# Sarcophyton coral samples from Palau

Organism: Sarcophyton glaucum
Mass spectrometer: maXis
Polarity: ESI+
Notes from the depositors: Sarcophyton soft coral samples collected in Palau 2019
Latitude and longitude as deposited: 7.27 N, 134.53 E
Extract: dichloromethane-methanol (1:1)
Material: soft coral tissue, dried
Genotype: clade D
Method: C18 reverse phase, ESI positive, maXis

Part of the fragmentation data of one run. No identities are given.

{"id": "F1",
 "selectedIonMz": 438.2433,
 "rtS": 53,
 "msms": [[84.0469,0.041],[100.0435,0.056],[126.0639,0.047],[145.0743,0.049],[149.0695,0.044],[163.0518,0.037],[165.0683,0.039],[175.0516,0.035],[192.0793,0.051],[206.0982,0.102],[207.1073,0.141],[276.1458,1.000],[277.1489,0.159],[346.2306,0.101],[358.2294,0.175],[359.2321,0.063],[360.2075,0.187],[361.2048,0.043],[374.2222,0.084],[375.2300,0.058],[392.2364,0.057],[407.1964,0.035]]}

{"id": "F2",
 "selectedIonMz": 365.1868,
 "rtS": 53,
 "msms": [[91.0218,0.498],[93.0370,0.590],[105.0394,0.965],[107.0552,0.715],[119.0571,0.908],[121.0725,0.609],[123.0525,0.472],[131.0587,0.508],[133.0737,0.698],[135.0539,1.000],[137.0340,0.511],[143.0590,0.480],[145.0753,0.815],[147.0553,0.671],[149.0711,0.702],[157.0770,0.886],[159.0929,0.607],[161.0719,0.589],[163.0527,0.507],[169.0787,0.500],[177.0689,0.613],[183.0939,0.469]]}

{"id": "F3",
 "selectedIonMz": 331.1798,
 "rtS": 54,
 "msms": [[105.0396,0.633],[107.0556,0.939],[119.0559,0.841],[121.0719,0.505],[123.0527,0.565],[131.0579,0.888],[133.0743,0.827],[135.0541,1.000],[143.0606,0.515],[145.0768,0.784],[147.0551,0.578],[147.0912,0.548],[149.0707,0.791],[155.0612,0.501],[157.0775,0.602],[159.0577,0.657],[159.0929,0.634],[161.0730,0.889],[169.0779,0.509],[173.0739,0.506],[175.0893,0.817],[177.0698,0.593]]}

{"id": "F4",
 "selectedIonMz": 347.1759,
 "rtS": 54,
 "msms": [[91.0211,0.459],[93.0365,0.485],[105.0397,0.863],[107.0558,0.664],[119.0572,0.945],[121.0357,0.576],[131.0579,0.693],[133.0741,0.790],[135.0543,1.000],[137.0330,0.626],[143.0585,0.636],[145.0754,0.935],[147.0550,0.683],[149.0705,0.641],[157.0776,0.744],[159.0568,0.518],[161.0737,0.640],[163.0521,0.531],[165.0674,0.557],[169.0783,0.528],[175.0538,0.488],[177.0685,0.517]]}

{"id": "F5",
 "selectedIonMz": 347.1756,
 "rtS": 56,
 "msms": [[91.0213,0.606],[93.0380,0.904],[105.0387,1.000],[107.0547,0.527],[109.0351,0.581],[119.0564,0.966],[121.0724,0.525],[123.0525,0.535],[131.0582,0.729],[133.0752,0.750],[135.0537,0.874],[143.0598,0.875],[145.0756,0.685],[147.0550,0.786],[149.0708,0.977],[157.0765,0.856],[159.0941,0.597],[161.0724,0.774],[165.0674,0.541],[173.0737,0.561],[175.0898,0.529],[177.0691,0.852]]}

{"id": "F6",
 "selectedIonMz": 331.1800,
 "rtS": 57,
 "msms": [[91.0213,0.599],[105.0391,0.618],[107.0554,0.880],[119.0566,1.000],[121.0365,0.610],[131.0588,0.754],[133.0755,0.697],[135.0536,0.833],[143.0597,0.660],[145.0759,0.715],[147.0565,0.881],[147.0908,0.566],[149.0720,0.608],[157.0769,0.905],[159.0937,0.712],[161.0724,0.723],[165.0679,0.799],[171.0949,0.576],[173.0742,0.637],[175.0887,0.575],[177.0684,0.615],[183.0956,0.698]]}

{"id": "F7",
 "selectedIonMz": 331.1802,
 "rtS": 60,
 "msms": [[93.0370,0.604],[105.0386,0.858],[107.0543,0.579],[117.0408,0.526],[119.0574,0.788],[121.0357,0.558],[131.0580,0.766],[133.0739,0.990],[135.0546,1.000],[143.0596,0.785],[145.0751,0.794],[147.0546,0.819],[149.0716,0.808],[157.0775,0.888],[159.0933,0.987],[161.0724,0.925],[165.0676,0.817],[171.0940,0.633],[173.0744,0.657],[175.0897,0.566],[177.0693,0.608],[183.0952,0.610]]}

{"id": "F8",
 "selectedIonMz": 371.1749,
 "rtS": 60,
 "msms": [[93.0372,0.133],[105.0369,0.075],[107.0562,0.078],[109.0342,0.074],[119.0568,0.065],[121.0373,0.058],[131.0566,0.060],[135.0538,0.089],[135.0888,0.067],[137.0348,0.051],[145.0728,0.059],[151.0484,0.057],[153.0677,0.080],[159.0895,0.058],[171.0952,0.056],[173.0739,0.056],[213.1121,0.055],[327.1469,0.049],[357.1590,0.055],[369.1591,0.105],[369.1917,0.074],[371.1739,1.000]]}

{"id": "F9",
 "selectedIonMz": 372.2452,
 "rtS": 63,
 "msms": [[58.0272,0.543],[91.0201,0.553],[95.0514,0.559],[105.0381,0.534],[107.0545,0.601],[109.0739,0.566],[145.0749,0.927],[147.0537,0.575],[147.0934,0.572],[149.0731,0.614],[157.0754,0.809],[161.0707,1.000],[163.0870,0.674],[173.0747,0.591],[177.0723,0.617],[197.1134,0.620],[327.1541,0.556],[329.1991,0.550],[341.1605,0.719],[343.1792,0.550],[357.1927,0.729],[372.2400,0.923]]}

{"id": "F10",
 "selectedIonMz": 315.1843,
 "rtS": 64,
 "msms": [[93.0377,0.391],[105.0393,0.565],[107.0549,0.464],[119.0567,1.000],[121.0731,0.400],[131.0585,0.566],[133.0735,0.673],[135.0539,0.310],[143.0605,0.383],[145.0768,0.409],[147.0926,0.458],[149.0710,0.644],[155.0621,0.312],[157.0777,0.572],[159.0941,0.469],[161.0715,0.506],[169.0794,0.465],[171.0944,0.518],[173.0746,0.466],[177.0701,0.522],[185.1102,0.397],[197.1122,0.385]]}

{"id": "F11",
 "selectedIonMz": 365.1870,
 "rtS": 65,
 "msms": [[91.0213,0.633],[105.0386,0.517],[107.0545,0.841],[109.0350,0.604],[119.0578,0.830],[121.0723,0.684],[123.0517,0.513],[131.0592,0.479],[133.0747,0.679],[135.0536,1.000],[139.0490,0.499],[143.0601,0.479],[145.0761,0.774],[147.0552,0.558],[149.0701,0.519],[157.0755,0.498],[159.0558,0.468],[159.0935,0.479],[161.0720,0.714],[173.0731,0.524],[177.0693,0.661],[199.0930,0.511]]}

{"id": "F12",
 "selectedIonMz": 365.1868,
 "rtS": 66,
 "msms": [[105.0397,0.875],[107.0557,0.779],[109.0346,0.823],[119.0568,0.786],[123.0514,0.529],[131.0583,0.712],[133.0746,0.672],[135.0534,1.000],[137.0692,0.473],[143.0599,0.497],[145.0756,0.899],[147.0546,0.607],[147.0922,0.481],[149.0709,0.813],[151.0507,0.560],[157.0769,0.763],[159.0558,0.657],[159.0925,0.503],[161.0719,0.784],[169.0797,0.661],[171.0945,0.749],[177.0699,0.826]]}

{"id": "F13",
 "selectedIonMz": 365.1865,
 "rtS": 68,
 "msms": [[105.0390,1.000],[107.0546,0.519],[109.0350,0.640],[119.0577,0.543],[121.0366,0.582],[121.0732,0.676],[123.0519,0.563],[131.0587,0.667],[133.0751,0.676],[135.0542,0.960],[143.0598,0.582],[145.0749,0.870],[147.0551,0.705],[147.0913,0.527],[149.0709,0.629],[151.0511,0.709],[157.0777,0.813],[159.0555,0.635],[159.0928,0.639],[161.0727,0.812],[173.0731,0.525],[177.0689,0.575]]}

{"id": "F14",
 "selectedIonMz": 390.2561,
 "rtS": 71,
 "msms": [[107.0555,0.179],[119.0591,0.234],[123.0523,0.187],[133.0735,0.227],[145.0741,0.204],[157.0759,0.288],[161.0719,0.267],[163.0510,0.332],[171.0933,0.299],[177.0685,0.189],[189.0699,0.325],[275.1149,0.210],[331.1414,0.197],[341.1631,0.207],[343.1404,0.471],[357.1587,0.496],[359.1761,0.397],[371.1724,0.482],[372.1785,0.185],[387.1706,0.256],[388.1749,0.365],[390.2559,1.000]]}

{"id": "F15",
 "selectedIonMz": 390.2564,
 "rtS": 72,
 "msms": [[93.0364,0.386],[105.0400,0.404],[131.0563,0.481],[133.0737,0.347],[145.0780,0.383],[147.0579,0.675],[157.0767,0.381],[163.0520,0.748],[165.0668,0.358],[173.0739,0.377],[187.0925,0.416],[231.0829,0.366],[275.1120,0.459],[299.1495,0.588],[300.1545,0.354],[315.1411,0.426],[341.1626,0.666],[343.1428,0.798],[357.1575,0.666],[371.1762,0.811],[388.1757,0.591],[390.2592,1.000]]}

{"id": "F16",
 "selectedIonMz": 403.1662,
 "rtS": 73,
 "msms": [[147.0550,0.107],[151.0506,0.098],[157.0774,0.098],[175.0523,0.151],[257.0631,0.137],[301.1252,0.120],[329.1258,0.171],[339.1460,0.115],[341.1549,0.095],[346.2280,0.271],[358.2285,0.623],[369.1596,1.000],[370.1618,0.135],[371.1433,0.105],[371.1731,0.152],[373.1523,0.126],[373.2538,0.149],[374.2278,0.128],[387.1688,0.127],[401.1505,0.096],[401.1854,0.184],[403.1659,0.543]]}

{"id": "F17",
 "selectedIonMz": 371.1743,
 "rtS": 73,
 "msms": [[93.0373,0.115],[95.0542,0.100],[105.0389,0.111],[107.0569,0.071],[131.0587,0.076],[135.0531,0.092],[145.0756,0.158],[149.0722,0.102],[159.0933,0.090],[167.0485,0.087],[171.0925,0.095],[175.0544,0.086],[177.0702,0.096],[179.0863,0.068],[197.0762,0.066],[199.0944,0.093],[207.0816,0.065],[327.1507,0.067],[336.2092,0.075],[355.1820,0.069],[369.1591,0.381],[371.1736,1.000]]}

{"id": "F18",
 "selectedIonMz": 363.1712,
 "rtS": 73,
 "msms": [[91.0211,0.627],[93.0373,0.549],[105.0394,0.516],[107.0551,0.668],[119.0572,1.000],[121.0360,0.778],[123.0524,0.519],[131.0591,0.666],[135.0541,0.883],[137.0333,0.532],[143.0595,0.608],[145.0762,0.868],[149.0713,0.540],[157.0774,0.769],[159.0575,0.662],[161.0728,0.808],[165.0663,0.617],[173.0733,0.741],[175.0526,0.490],[177.0681,0.509],[183.0953,0.544],[361.1893,0.518]]}

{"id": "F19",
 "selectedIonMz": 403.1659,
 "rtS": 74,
 "msms": [[119.0572,0.047],[147.0556,0.045],[157.0771,0.056],[173.0381,0.051],[257.0607,0.074],[287.1122,0.049],[303.1125,0.050],[327.1825,0.046],[329.1245,0.123],[345.1624,0.047],[346.2249,0.049],[357.1198,0.056],[357.1565,0.061],[358.2308,0.098],[359.1383,0.049],[369.1586,1.000],[370.1609,0.144],[371.1687,0.060],[373.1541,0.057],[373.1873,0.045],[401.1818,0.062],[403.1645,0.262]]}

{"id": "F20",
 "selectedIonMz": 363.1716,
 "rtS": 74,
 "msms": [[93.0372,0.603],[105.0388,0.684],[107.0551,0.552],[109.0346,0.464],[119.0562,0.820],[121.0364,0.591],[131.0575,0.485],[133.0745,0.617],[135.0529,1.000],[143.0607,0.511],[145.0752,0.537],[147.0552,0.706],[149.0706,0.579],[157.0774,0.508],[159.0938,0.420],[161.0730,0.538],[163.0535,0.490],[165.0676,0.473],[171.0948,0.435],[173.0748,0.679],[189.0704,0.448],[195.0972,0.433]]}

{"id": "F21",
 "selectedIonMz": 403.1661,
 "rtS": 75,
 "msms": [[157.0761,0.046],[179.0475,0.044],[189.0715,0.042],[243.0849,0.086],[257.0624,0.125],[299.1486,0.057],[301.1302,0.076],[327.1841,0.057],[329.1263,0.107],[341.1608,0.039],[343.1429,0.042],[345.1620,0.039],[357.1255,0.044],[358.2275,0.042],[369.1587,1.000],[370.1613,0.163],[371.1386,0.074],[371.1717,0.103],[373.1549,0.055],[387.1704,0.041],[401.1866,0.047],[403.1650,0.254]]}

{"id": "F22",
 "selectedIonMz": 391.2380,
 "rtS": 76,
 "msms": [[105.0399,0.076],[107.0551,0.066],[109.0347,0.056],[119.0575,0.075],[133.0734,0.063],[145.0749,0.064],[147.0565,0.070],[157.0767,0.069],[159.0923,0.060],[163.0500,0.054],[171.0948,0.076],[275.1129,0.100],[331.1398,0.056],[343.1423,0.098],[347.2142,0.114],[357.1566,0.092],[359.1738,0.122],[359.2091,0.082],[371.1786,0.061],[373.1918,0.060],[389.1866,0.498],[391.2380,1.000]]}

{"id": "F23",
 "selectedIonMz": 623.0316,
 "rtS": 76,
 "msms": [[289.9297,0.038],[331.9437,0.081],[351.9509,0.045],[353.9458,0.037],[393.9631,0.147],[413.9715,0.084],[415.9666,0.096],[455.9839,0.132],[457.9788,0.035],[475.9896,0.168],[477.9850,0.286],[540.0042,0.732],[541.0077,0.085],[558.0164,0.239],[623.0319,1.000]]}

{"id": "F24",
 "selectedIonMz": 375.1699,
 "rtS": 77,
 "msms": [[107.0554,0.039],[119.0574,0.043],[121.0734,0.035],[133.0742,0.028],[143.0596,0.034],[145.0764,0.028],[149.0331,0.040],[159.0557,0.027],[159.0928,0.031],[161.0726,0.033],[173.1105,0.031],[203.0483,1.000],[204.0522,0.064],[247.1133,0.057],[275.1114,0.045],[329.1621,0.064],[343.1418,0.220],[344.1483,0.037],[359.1770,0.032],[373.1548,0.086],[373.1909,0.130],[375.1698,0.286]]}

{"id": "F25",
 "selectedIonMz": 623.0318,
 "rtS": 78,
 "msms": [[289.9317,0.043],[291.1421,0.048],[331.9435,0.061],[351.9513,0.066],[373.9561,0.037],[393.9639,0.184],[395.9580,0.035],[413.9695,0.101],[415.9653,0.093],[455.9828,0.139],[457.9814,0.046],[475.9889,0.159],[477.9853,0.320],[540.0037,0.734],[541.0072,0.090],[558.0145,0.262],[623.0315,1.000]]}

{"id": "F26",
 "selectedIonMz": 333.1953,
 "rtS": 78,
 "msms": [[91.0208,0.505],[105.0391,0.977],[107.0552,0.797],[117.0408,0.486],[119.0567,1.000],[121.0369,0.579],[121.0726,0.512],[131.0584,0.749],[133.0739,0.958],[135.0529,0.791],[143.0593,0.625],[145.0758,0.973],[147.0550,0.498],[147.0923,0.645],[149.0716,0.825],[157.0774,0.845],[159.0941,0.881],[161.0725,0.820],[163.0877,0.693],[173.0737,0.514],[175.0886,0.666],[201.1081,0.490]]}

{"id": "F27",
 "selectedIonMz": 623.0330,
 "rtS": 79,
 "msms": [[291.1432,0.145],[331.9434,0.088],[351.9500,0.044],[393.9625,0.165],[413.9699,0.110],[415.9646,0.097],[455.9827,0.152],[457.9794,0.040],[475.9895,0.174],[477.9858,0.283],[540.0042,0.754],[541.0057,0.082],[558.0142,0.247],[623.0316,1.000]]}

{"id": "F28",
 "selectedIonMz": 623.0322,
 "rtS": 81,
 "msms": [[289.9305,0.045],[291.1446,0.089],[331.9441,0.082],[351.9525,0.066],[353.9443,0.042],[373.9577,0.038],[393.9634,0.151],[413.9688,0.090],[415.9652,0.076],[455.9819,0.138],[457.9785,0.049],[475.9893,0.160],[477.9850,0.270],[540.0034,0.788],[541.0062,0.090],[558.0143,0.240],[623.0317,1.000]]}

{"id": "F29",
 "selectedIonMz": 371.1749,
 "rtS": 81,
 "msms": [[105.0392,0.155],[109.0337,0.075],[117.0402,0.075],[120.0599,0.072],[121.0731,0.096],[123.0527,0.125],[133.0742,0.089],[143.0631,0.070],[149.0723,0.102],[151.0534,0.079],[157.0809,0.089],[161.0735,0.094],[163.0892,0.083],[169.0754,0.091],[173.0730,0.101],[313.1295,0.078],[327.1457,0.095],[353.1671,0.102],[355.1787,0.113],[369.1595,0.194],[369.1906,0.109],[371.1741,1.000]]}

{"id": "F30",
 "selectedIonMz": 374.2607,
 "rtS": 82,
 "msms": [[58.0271,0.183],[93.0378,0.192],[105.0397,0.225],[107.0545,0.170],[119.0559,0.162],[121.0728,0.167],[131.0583,0.138],[133.0748,0.195],[143.0604,0.145],[147.0548,0.148],[149.0704,0.150],[159.0928,0.135],[161.0735,0.142],[163.0501,0.147],[177.0685,0.150],[183.0965,0.143],[203.0469,0.199],[315.1425,0.118],[327.1473,0.155],[356.2513,0.238],[357.1935,0.219],[374.2601,1.000]]}

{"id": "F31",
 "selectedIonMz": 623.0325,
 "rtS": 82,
 "msms": [[289.9315,0.049],[291.1446,0.040],[331.9445,0.089],[351.9507,0.062],[393.9645,0.164],[395.9578,0.038],[413.9718,0.093],[415.9642,0.093],[455.9822,0.130],[457.9787,0.044],[475.9905,0.165],[477.9861,0.306],[478.9851,0.039],[540.0041,0.810],[541.0073,0.101],[558.0151,0.271],[623.0323,1.000]]}

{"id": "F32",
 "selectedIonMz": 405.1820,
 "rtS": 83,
 "msms": [[105.0394,0.095],[133.0751,0.091],[163.0508,0.090],[203.0477,0.172],[263.1123,0.098],[299.1514,0.159],[301.1276,0.107],[315.1106,0.153],[315.1451,0.106],[329.1346,0.095],[341.1625,0.343],[342.1614,0.112],[346.2282,0.095],[347.1794,0.092],[357.1606,0.124],[359.1754,0.103],[373.1522,0.160],[373.1865,0.133],[389.1851,0.209],[403.1653,0.284],[403.1994,0.412],[405.1829,1.000]]}

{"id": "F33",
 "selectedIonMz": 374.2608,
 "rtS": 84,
 "msms": [[93.0381,0.295],[105.0392,0.284],[119.0557,0.361],[121.0360,0.238],[133.0746,0.279],[135.0548,0.306],[145.0759,0.249],[147.0556,0.238],[149.0690,0.263],[157.0781,0.383],[163.0497,0.296],[173.1105,0.258],[203.0482,0.400],[301.1286,0.387],[313.1270,0.374],[315.1453,0.629],[327.1472,0.343],[329.1645,0.543],[356.2486,0.239],[357.1609,0.363],[372.1742,0.288],[374.2625,1.000]]}

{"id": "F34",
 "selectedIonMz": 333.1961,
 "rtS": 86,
 "msms": [[93.0368,0.614],[105.0395,0.832],[107.0547,0.978],[119.0564,0.839],[131.0587,0.716],[133.0748,0.877],[135.0539,0.668],[143.0597,0.810],[145.0762,1.000],[147.0559,0.828],[147.0906,0.508],[149.0704,0.936],[157.0773,0.740],[159.0922,0.607],[161.0728,0.978],[165.0676,0.431],[169.0785,0.635],[171.0941,0.519],[173.0739,0.499],[175.0897,0.511],[177.0683,0.451],[183.0955,0.602]]}

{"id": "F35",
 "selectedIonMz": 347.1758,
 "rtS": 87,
 "msms": [[105.0397,0.650],[107.0560,0.521],[109.0349,0.540],[119.0566,0.935],[121.0367,0.515],[133.0745,0.504],[135.0533,0.816],[137.0334,0.692],[143.0591,0.554],[145.0757,0.725],[147.0556,1.000],[149.0714,0.867],[157.0772,0.604],[159.0566,0.635],[159.0933,0.611],[161.0728,0.690],[165.0680,0.644],[169.0790,0.556],[171.0943,0.589],[175.0537,0.791],[177.0693,0.667],[183.0947,0.500]]}

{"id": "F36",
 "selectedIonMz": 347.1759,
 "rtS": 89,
 "msms": [[93.0370,0.560],[105.0385,0.988],[107.0553,0.692],[109.0349,0.562],[119.0572,0.955],[131.0585,0.631],[133.0750,0.845],[135.0545,1.000],[137.0336,0.732],[143.0596,0.861],[145.0750,0.991],[147.0551,0.934],[149.0706,0.852],[151.0510,0.685],[157.0774,0.939],[159.0571,0.747],[159.0931,0.634],[161.0735,0.882],[169.0784,0.639],[173.0747,0.805],[175.0541,0.758],[177.0694,0.720]]}

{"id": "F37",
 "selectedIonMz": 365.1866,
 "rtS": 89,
 "msms": [[105.0390,0.775],[107.0546,0.713],[119.0565,0.891],[121.0364,0.516],[123.0527,0.563],[131.0583,0.524],[133.0744,0.927],[135.0536,1.000],[137.0335,0.529],[137.0690,0.496],[143.0615,0.486],[145.0758,0.695],[149.0705,0.667],[151.0509,0.530],[157.0763,0.810],[161.0723,0.690],[163.0514,0.615],[169.0779,0.481],[175.0911,0.483],[177.0701,0.901],[183.0943,0.589],[189.0713,0.568]]}

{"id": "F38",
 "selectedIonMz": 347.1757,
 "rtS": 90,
 "msms": [[105.0386,0.993],[107.0551,0.602],[119.0565,1.000],[121.0355,0.515],[131.0587,0.519],[133.0752,0.586],[135.0531,0.918],[137.0692,0.490],[145.0751,0.620],[147.0554,0.768],[149.0713,0.741],[157.0773,0.782],[159.0576,0.582],[159.0919,0.545],[161.0728,0.856],[165.0665,0.707],[173.0740,0.564],[175.0533,0.563],[175.0906,0.512],[177.0693,0.644],[181.0765,0.487],[183.0947,0.607]]}

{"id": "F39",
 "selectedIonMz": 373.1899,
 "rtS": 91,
 "msms": [[91.0213,0.080],[109.0335,0.072],[119.0557,0.128],[121.0724,0.063],[133.0381,0.083],[133.0748,0.089],[159.0937,0.067],[163.0499,0.078],[203.0488,0.112],[233.1004,0.076],[275.1116,0.228],[276.1143,0.073],[287.1118,0.064],[301.1280,0.064],[313.1681,0.077],[317.1233,0.150],[327.1451,0.090],[327.1821,0.077],[339.1825,0.071],[357.1902,0.069],[371.1727,0.477],[373.1902,1.000]]}

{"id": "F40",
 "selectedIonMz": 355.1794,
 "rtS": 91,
 "msms": [[105.0415,0.166],[107.0548,0.214],[119.0563,0.152],[121.0717,0.116],[123.0514,0.120],[131.0598,0.147],[133.0753,0.131],[135.0502,0.116],[143.0601,0.145],[145.0751,0.171],[147.0905,0.099],[149.0718,0.172],[149.1085,0.126],[153.0670,0.191],[157.0775,0.097],[159.0929,0.107],[163.0907,0.098],[175.0888,0.164],[197.1140,0.154],[211.1238,0.129],[353.2010,0.183],[355.1809,1.000]]}

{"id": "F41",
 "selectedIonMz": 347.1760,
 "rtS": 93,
 "msms": [[91.0220,0.596],[105.0390,0.932],[107.0548,0.734],[109.0346,0.620],[117.0409,0.544],[119.0578,1.000],[121.0720,0.601],[131.0580,0.753],[133.0740,0.802],[135.0544,0.729],[143.0619,0.724],[145.0758,0.832],[147.0554,0.911],[149.0713,0.698],[151.0510,0.625],[157.0768,0.606],[159.0946,0.611],[161.0721,0.809],[165.0675,0.675],[169.0772,0.684],[171.0963,0.616],[177.0687,0.880]]}

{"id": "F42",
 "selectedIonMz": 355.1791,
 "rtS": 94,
 "msms": [[93.0370,0.058],[99.0515,0.045],[105.0380,0.082],[109.0705,0.064],[119.0579,0.048],[123.0510,0.060],[131.0581,0.042],[133.0752,0.060],[135.0535,0.086],[143.0610,0.055],[153.0642,0.062],[155.0600,0.050],[157.0773,0.086],[159.0936,0.045],[161.0722,0.066],[169.0786,0.047],[175.0911,0.062],[197.1066,0.050],[211.0896,0.040],[217.1019,0.049],[353.1992,0.050],[355.1796,1.000]]}

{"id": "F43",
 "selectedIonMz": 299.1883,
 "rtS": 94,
 "msms": [[105.0393,0.601],[107.0551,0.440],[119.0567,0.878],[131.0584,0.654],[133.0748,0.443],[143.0594,0.358],[145.0769,1.000],[149.0704,0.391],[157.0767,0.684],[159.0947,0.421],[161.0709,0.369],[163.0876,0.432],[169.0788,0.421],[171.0946,0.402],[173.0742,0.406],[173.1107,0.354],[175.0895,0.411],[183.0940,0.393],[185.1095,0.351],[195.0967,0.439],[197.1117,0.352],[242.1748,0.724]]}

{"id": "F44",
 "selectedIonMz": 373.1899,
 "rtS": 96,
 "msms": [[93.0363,0.055],[119.0557,0.068],[133.0751,0.072],[135.0548,0.054],[145.0779,0.067],[161.0718,0.089],[169.0752,0.063],[173.1114,0.087],[233.1009,0.068],[259.1150,0.068],[275.1128,0.085],[287.1149,0.073],[317.1236,0.159],[329.1617,0.057],[341.1581,0.069],[343.1430,0.059],[343.1771,0.056],[355.1786,0.064],[357.1564,0.073],[357.1954,0.101],[371.1762,0.720],[373.1909,1.000]]}

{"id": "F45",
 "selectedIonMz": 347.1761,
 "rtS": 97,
 "msms": [[105.0394,0.833],[107.0550,0.650],[109.0346,0.569],[119.0565,0.960],[123.0528,0.562],[131.0589,0.755],[133.0743,0.848],[135.0537,1.000],[137.0334,0.562],[143.0596,0.567],[145.0756,0.982],[147.0555,0.784],[149.0710,0.731],[157.0776,0.901],[159.0929,0.781],[161.0729,0.735],[173.0735,0.763],[175.0537,0.577],[175.0887,0.651],[177.0692,0.719],[183.0956,0.584],[189.0713,0.575]]}

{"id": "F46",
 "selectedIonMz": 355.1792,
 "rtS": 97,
 "msms": [[93.0382,0.105],[95.0154,0.111],[105.0391,0.261],[107.0563,0.158],[109.0716,0.156],[119.0601,0.153],[123.0535,0.142],[133.0738,0.267],[135.0535,0.128],[143.0624,0.167],[145.0773,0.155],[146.0792,0.113],[153.0651,0.135],[157.0777,0.115],[159.0590,0.104],[169.0767,0.147],[171.0922,0.145],[183.0943,0.137],[185.1120,0.146],[189.1077,0.131],[353.1945,0.154],[355.1786,1.000]]}

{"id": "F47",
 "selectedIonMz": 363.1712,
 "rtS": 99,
 "msms": [[91.0220,0.377],[105.0390,0.542],[107.0554,0.445],[109.0349,0.397],[119.0566,0.790],[131.0573,0.500],[135.0544,0.749],[143.0597,0.636],[145.0757,0.537],[147.0555,0.567],[149.0704,0.426],[151.0506,0.455],[157.0776,0.403],[159.0934,0.459],[161.0727,0.750],[163.0514,0.556],[165.0684,0.570],[173.0742,0.392],[175.0552,0.393],[177.0684,1.000],[201.0709,0.382],[361.1899,0.449]]}

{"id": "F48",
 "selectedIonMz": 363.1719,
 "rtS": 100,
 "msms": [[105.0404,0.455],[109.0348,0.427],[119.0563,0.807],[131.0584,0.406],[135.0537,0.916],[143.0595,0.573],[145.0759,0.548],[147.0557,0.700],[149.0706,0.617],[157.0781,0.577],[159.0570,0.451],[159.0933,0.427],[161.0740,0.707],[163.0529,0.727],[165.0679,0.678],[171.0938,0.474],[175.0537,0.447],[175.0893,0.530],[177.0700,1.000],[193.0663,0.458],[195.0969,0.402],[361.1886,0.424]]}

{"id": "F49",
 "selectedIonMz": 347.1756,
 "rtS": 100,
 "msms": [[105.0387,0.761],[107.0554,0.850],[109.0343,0.562],[119.0566,1.000],[131.0578,0.850],[133.0738,0.621],[135.0535,0.953],[137.0340,0.664],[143.0592,0.593],[145.0750,0.840],[147.0554,0.918],[149.0717,0.833],[151.0508,0.531],[157.0766,0.609],[159.0927,0.683],[161.0726,0.947],[163.0514,0.550],[165.0672,0.976],[171.0931,0.689],[173.0735,0.592],[177.0704,0.793],[199.0913,0.695]]}

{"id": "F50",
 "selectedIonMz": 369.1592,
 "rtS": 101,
 "msms": [[91.0204,0.031],[105.0398,0.062],[107.0553,0.045],[109.0337,0.038],[119.0570,0.073],[121.0355,0.050],[123.0518,0.038],[131.0573,0.039],[133.0746,0.041],[135.0542,0.039],[137.0695,0.039],[143.0598,0.047],[145.0749,0.065],[147.0543,0.029],[151.0526,0.030],[157.0791,0.029],[159.0573,0.041],[159.0933,0.044],[161.0746,0.035],[163.0507,0.035],[367.2018,0.031],[369.1586,1.000]]}

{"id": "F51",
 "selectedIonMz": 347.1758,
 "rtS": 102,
 "msms": [[93.0378,0.585],[105.0392,0.821],[107.0547,0.824],[119.0558,0.982],[131.0584,0.938],[133.0743,0.642],[135.0540,1.000],[137.0336,0.750],[137.0695,0.612],[143.0614,0.754],[145.0755,0.772],[147.0550,0.933],[149.0714,0.783],[157.0776,0.880],[159.0929,0.728],[161.0720,0.765],[165.0672,0.675],[171.0947,0.781],[175.0535,0.609],[177.0686,0.921],[189.0714,0.651],[199.0934,0.570]]}

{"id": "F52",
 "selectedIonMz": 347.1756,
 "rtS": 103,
 "msms": [[105.0390,0.799],[107.0552,0.623],[119.0563,0.877],[131.0582,0.610],[133.0742,0.692],[135.0535,1.000],[137.0338,0.434],[143.0596,0.458],[145.0760,0.898],[147.0559,0.704],[149.0714,0.665],[151.0498,0.433],[157.0782,0.876],[159.0569,0.494],[161.0733,0.446],[165.0667,0.748],[169.0790,0.524],[171.0936,0.466],[173.0727,0.440],[175.0892,0.500],[177.0682,0.759],[203.0886,0.526]]}

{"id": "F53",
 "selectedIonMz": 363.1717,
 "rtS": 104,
 "msms": [[105.0385,0.824],[107.0546,0.784],[109.0336,0.541],[119.0570,1.000],[121.0367,0.444],[123.0524,0.555],[131.0584,0.602],[133.0747,0.512],[135.0533,0.942],[137.0699,0.547],[143.0596,0.468],[145.0760,0.865],[147.0562,0.670],[149.0708,0.757],[157.0763,0.414],[159.0932,0.445],[161.0714,0.670],[163.0525,0.482],[169.0786,0.579],[173.0761,0.444],[177.0692,0.929],[189.0708,0.539]]}

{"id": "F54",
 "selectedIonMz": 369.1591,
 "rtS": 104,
 "msms": [[93.0377,0.045],[95.0524,0.042],[105.0392,0.046],[107.0544,0.075],[119.0553,0.109],[121.0736,0.065],[128.0355,0.047],[131.0594,0.079],[133.0750,0.043],[143.0602,0.043],[145.0398,0.047],[145.0755,0.087],[147.0567,0.048],[147.0885,0.042],[157.0787,0.080],[159.0905,0.061],[161.0727,0.075],[165.0478,0.048],[173.1097,0.049],[175.0922,0.046],[185.1102,0.053],[369.1588,1.000]]}

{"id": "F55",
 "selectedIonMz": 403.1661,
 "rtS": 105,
 "msms": [[159.0568,0.052],[161.0706,0.054],[203.0492,0.061],[219.0462,0.118],[257.0625,0.151],[287.1130,0.067],[301.1276,0.056],[303.1081,0.172],[329.1209,0.067],[339.1111,0.052],[341.1660,0.061],[343.1447,0.089],[345.1555,0.076],[357.1250,0.058],[359.1712,0.088],[369.1588,1.000],[370.1606,0.165],[371.1379,0.143],[371.1703,0.113],[373.1864,0.064],[401.1864,0.144],[403.1655,0.246]]}

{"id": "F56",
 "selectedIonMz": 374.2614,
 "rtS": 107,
 "msms": [[93.0370,0.109],[105.0396,0.133],[119.0572,0.116],[121.0733,0.175],[129.0410,0.092],[131.0587,0.121],[133.0744,0.139],[135.0542,0.094],[143.0605,0.105],[145.0761,0.196],[147.0916,0.115],[157.0784,0.094],[159.0923,0.129],[161.0733,0.137],[166.0645,0.104],[177.0694,0.106],[189.0699,0.107],[301.1295,0.142],[315.1442,0.106],[317.1255,0.084],[372.1785,0.161],[374.2603,1.000]]}

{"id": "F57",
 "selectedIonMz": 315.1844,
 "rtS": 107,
 "msms": [[93.0368,0.551],[105.0390,0.922],[107.0548,0.515],[119.0566,0.870],[121.0726,0.501],[131.0582,0.674],[133.0741,1.000],[135.0535,0.445],[143.0595,0.559],[145.0752,0.670],[149.0704,0.544],[157.0775,0.610],[159.0936,0.622],[161.0721,0.997],[169.0788,0.513],[171.0945,0.415],[173.1103,0.341],[175.0905,0.317],[183.0954,0.375],[189.0719,0.357],[197.1131,0.363],[211.1305,0.319]]}

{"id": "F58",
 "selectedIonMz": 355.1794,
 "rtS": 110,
 "msms": [[91.0224,0.155],[93.0372,0.089],[95.0166,0.104],[97.0322,0.103],[105.0381,0.077],[107.0547,0.125],[117.0410,0.081],[119.0573,0.097],[121.0359,0.129],[131.0578,0.090],[133.0736,0.154],[135.0525,0.103],[143.0595,0.104],[145.0773,0.102],[147.0907,0.124],[153.0670,0.135],[157.0771,0.088],[161.0733,0.101],[163.0847,0.081],[167.0661,0.086],[353.1981,0.130],[355.1790,1.000]]}

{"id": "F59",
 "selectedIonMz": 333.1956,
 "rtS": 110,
 "msms": [[93.0373,0.552],[105.0389,0.680],[107.0550,0.754],[119.0561,0.939],[131.0584,0.790],[133.0743,0.767],[135.0535,0.641],[143.0596,0.850],[145.0758,1.000],[149.0710,0.587],[155.0609,0.553],[157.0771,0.791],[159.0929,0.875],[161.0723,0.672],[169.0782,0.730],[171.0947,0.872],[173.0746,0.601],[173.1099,0.517],[181.0787,0.557],[183.0963,0.796],[195.0963,0.577],[209.1132,0.646]]}

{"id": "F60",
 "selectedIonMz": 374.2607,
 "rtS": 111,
 "msms": [[93.0385,0.049],[105.0388,0.083],[119.0568,0.073],[131.0580,0.087],[145.0746,0.064],[147.0906,0.047],[163.0500,0.046],[169.0767,0.064],[171.0946,0.049],[175.0536,0.045],[183.0957,0.053],[287.1143,0.066],[301.1268,0.085],[301.1649,0.081],[315.1468,0.049],[327.1438,0.048],[341.1637,0.083],[355.1769,0.054],[357.1957,0.051],[371.1744,0.045],[372.1804,0.113],[374.2608,1.000]]}

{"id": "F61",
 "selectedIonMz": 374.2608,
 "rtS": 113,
 "msms": [[105.0396,0.072],[107.0547,0.050],[133.0747,0.046],[145.0744,0.050],[147.0538,0.041],[147.0910,0.042],[149.0718,0.045],[151.0511,0.044],[157.0767,0.043],[183.0961,0.046],[191.0855,0.055],[287.1124,0.046],[301.1292,0.109],[301.1651,0.093],[315.1468,0.070],[317.1606,0.044],[327.1446,0.068],[341.1620,0.083],[355.1785,0.052],[357.1882,0.046],[372.1759,0.115],[374.2609,1.000]]}

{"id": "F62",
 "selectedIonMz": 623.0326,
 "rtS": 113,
 "msms": [[331.9440,0.088],[351.9521,0.059],[393.9630,0.158],[413.9706,0.084],[415.9668,0.088],[455.9820,0.131],[475.9891,0.152],[477.9858,0.269],[478.9813,0.036],[540.0038,0.742],[541.0077,0.072],[558.0143,0.217],[623.0317,1.000]]}

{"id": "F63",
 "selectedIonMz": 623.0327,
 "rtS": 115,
 "msms": [[289.9306,0.046],[331.9430,0.090],[351.9509,0.068],[393.9627,0.163],[413.9703,0.097],[415.9686,0.108],[455.9835,0.157],[457.9778,0.049],[475.9895,0.160],[477.9854,0.338],[478.9820,0.042],[540.0044,0.788],[541.0068,0.083],[558.0150,0.289],[623.0322,1.000]]}
